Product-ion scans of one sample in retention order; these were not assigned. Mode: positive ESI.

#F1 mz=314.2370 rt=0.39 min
strong (>30%): 149.0604
medium (5-30%): 105.0345 150.0647
weak (<5%): 95.0871 106.0359

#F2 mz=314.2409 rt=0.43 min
strong (>30%): 105.0338 149.0605
medium (5-30%): 150.0651 192.9133
weak (<5%): 106.0358

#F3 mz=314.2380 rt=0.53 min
strong (>30%): 105.0335 149.0600
medium (5-30%): 106.0387 150.0629

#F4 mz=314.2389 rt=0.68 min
strong (>30%): 105.0339 149.0600
medium (5-30%): 150.0632
weak (<5%): 106.0373 306.9413

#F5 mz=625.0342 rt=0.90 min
strong (>30%): 622.0292
medium (5-30%): 540.0056 623.0316
weak (<5%): 331.9548 393.9718 413.9775 415.9733 455.9887 475.9946 477.9901 541.0077 558.0169

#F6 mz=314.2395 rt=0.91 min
strong (>30%): 105.0334 149.0607
medium (5-30%): 150.0633
weak (<5%): 174.9016 210.9213 263.9125

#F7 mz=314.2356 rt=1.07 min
strong (>30%): 105.0343 149.0597
medium (5-30%): 150.0646
weak (<5%): 81.0712 95.0860 106.0354 288.9277

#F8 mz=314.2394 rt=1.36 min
strong (>30%): 105.0343 149.0602
medium (5-30%): 150.0651
weak (<5%): 192.9092

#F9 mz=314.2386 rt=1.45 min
strong (>30%): 105.0344 149.0603
medium (5-30%): 150.0625
weak (<5%): 95.0523

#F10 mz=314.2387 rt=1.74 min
strong (>30%): 105.0341 149.0602
medium (5-30%): 106.0364 150.0629
weak (<5%): 81.0677 149.0226 158.9284 192.9121

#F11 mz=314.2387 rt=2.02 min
strong (>30%): 105.0344 149.0605
medium (5-30%): 150.0645
weak (<5%): 210.9144 260.9254

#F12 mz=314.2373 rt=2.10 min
strong (>30%): 105.0352 149.0609
medium (5-30%): 106.0355 150.0643
weak (<5%): 294.9203

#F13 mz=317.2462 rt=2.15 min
strong (>30%): 105.0338 149.0602
medium (5-30%): 150.0632
weak (<5%): 106.0382

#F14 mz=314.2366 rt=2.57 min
strong (>30%): 105.0338 149.0605
medium (5-30%): 81.0711 150.0629
weak (<5%): 174.8993

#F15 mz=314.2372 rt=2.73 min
strong (>30%): 105.0346 149.0602
medium (5-30%): 150.0643
weak (<5%): 127.0393

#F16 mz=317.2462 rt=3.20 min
strong (>30%): 105.0340 149.0604
medium (5-30%): 106.0379 150.0640

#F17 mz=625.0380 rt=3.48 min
strong (>30%): 622.0290
medium (5-30%): 540.0059 623.0317
weak (<5%): 393.9711 413.9770 415.9725 455.9880 475.9937 477.9896 541.0095 558.0159

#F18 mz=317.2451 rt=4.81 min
strong (>30%): 105.0340 149.0603
medium (5-30%): 150.0642
weak (<5%): 230.9311

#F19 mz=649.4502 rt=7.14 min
strong (>30%): 649.4517
medium (5-30%): 337.1051
weak (<5%): 184.0728

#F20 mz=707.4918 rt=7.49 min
strong (>30%): 707.4925
weak (<5%): 644.0126

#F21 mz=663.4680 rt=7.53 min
strong (>30%): 663.4656
medium (5-30%): 622.0269
weak (<5%): 184.0701

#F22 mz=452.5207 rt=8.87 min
strong (>30%): 452.5211
medium (5-30%): 184.8901
weak (<5%): 198.2201 226.2529 228.2682 254.2873 436.4919

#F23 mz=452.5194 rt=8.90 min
strong (>30%): 452.5192
medium (5-30%): 184.8888
weak (<5%): 226.2569 254.2880 436.4917

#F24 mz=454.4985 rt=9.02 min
strong (>30%): 452.5195 454.4998
medium (5-30%): 184.8901 254.2841
weak (<5%): 198.2234 202.2179 214.2567 226.2569 230.2466 255.2897 256.3039 258.2790 282.3150 436.4940 437.4883 452.4128

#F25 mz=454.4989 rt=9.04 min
strong (>30%): 452.5202 454.5006
medium (5-30%): 226.2561 254.2853
weak (<5%): 90.9788 184.8889 198.2215 212.2386 230.2505 242.2842 258.2796 259.2850 282.3142 436.4859 437.4928 452.4436

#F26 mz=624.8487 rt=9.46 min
strong (>30%): 622.0294
medium (5-30%): 540.0060 623.0316
weak (<5%): 393.9716 413.9770 415.9698 455.9855 475.9929 477.9893 541.0075 558.0168

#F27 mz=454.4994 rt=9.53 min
strong (>30%): 452.5194 454.4982
medium (5-30%): 184.8908 198.2251 226.2557 254.2868 436.4870
weak (<5%): 216.9222 228.2675 230.2498 242.2818 252.8713 258.2767 282.3183 437.4876

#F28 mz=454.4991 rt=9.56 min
strong (>30%): 452.5206 454.4996
medium (5-30%): 184.8901 198.2231 226.2556 254.2831 436.4912
weak (<5%): 71.0871 202.2212 230.2460 252.8788 255.2889 258.2781 282.3164 437.4877 452.4067

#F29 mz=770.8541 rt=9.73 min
strong (>30%): 226.9532
medium (5-30%): 90.9791 158.9649 265.9614 294.9406 362.9272 430.9129
weak (<5%): 129.9871 216.9224 227.9557 498.8989 768.3113

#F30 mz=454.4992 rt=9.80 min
strong (>30%): 184.8901 452.5175 454.4991
medium (5-30%): 226.2529 230.2452 254.2827 258.2781 282.3194 436.4872
weak (<5%): 182.8933 198.2181 202.2149 252.8745

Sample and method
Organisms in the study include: Mus musculus, Trypanosoma cruzi
MS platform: impact
Study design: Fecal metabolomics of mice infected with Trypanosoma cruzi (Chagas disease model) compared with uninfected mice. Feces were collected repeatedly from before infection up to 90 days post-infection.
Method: LC-MS C18 positive ESI, maXis Impact
